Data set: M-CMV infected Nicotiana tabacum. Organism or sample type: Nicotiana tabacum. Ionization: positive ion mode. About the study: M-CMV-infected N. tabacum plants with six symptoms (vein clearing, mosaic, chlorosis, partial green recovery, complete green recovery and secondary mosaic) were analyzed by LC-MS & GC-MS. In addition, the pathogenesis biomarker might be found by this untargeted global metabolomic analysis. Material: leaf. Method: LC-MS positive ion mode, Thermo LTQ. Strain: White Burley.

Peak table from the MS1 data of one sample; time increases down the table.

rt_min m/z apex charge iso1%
0.62 442.8 6.3e4 - -
0.62 358.9 5.8e4 - -
0.62 880.5 5.6e4 - -
0.62 275.0 5.5e4 - -
0.62 878.5 4.9e4 1 52
0.62 964.4 4.8e4 1 52
0.62 191.0 4.7e4 - -
0.62 510.8 4.2e4 - -
0.62 838.6 4.1e4 - -
0.62 694.6 3.9e4 1 30
0.62 798.6 3.8e4 - -
0.62 610.7 3.7e4 1 17
0.62 962.4 3.7e4 - -
0.62 295.0 3.5e4 - -
0.62 921.8 3.2e4 - -
0.62 696.6 3.1e4 - -
0.62 753.8 3.0e4 - -
0.62 528.8 3.0e4 - -
0.62 778.5 2.8e4 - -
0.62 882.6 2.6e4 - -
0.62 754.7 2.6e4 - -
0.62 864.6 2.3e4 - -
0.62 361.0 2.1e4 - -
0.62 836.6 2.1e4 - -
0.62 997.6 1.9e4 - -
0.62 594.8 1.9e4 - -
0.62 920.7 1.9e4 - -
0.62 586.5 1.7e4 - -
0.62 923.6 1.7e4 1 90
0.62 668.6 1.6e4 - -
0.62 830.7 1.5e4 - -
0.62 426.9 1.4e4 - -
0.62 746.0 1.4e4 1 73
0.62 873.0 1.4e4 - -
0.63 716.7 4.2e4 - -
0.63 694.4 3.4e4 1 34
0.63 189.2 3.1e4 - -
0.63 612.7 2.7e4 - -
0.63 669.7 2.6e4 1 58
0.63 672.0 2.1e4 - -
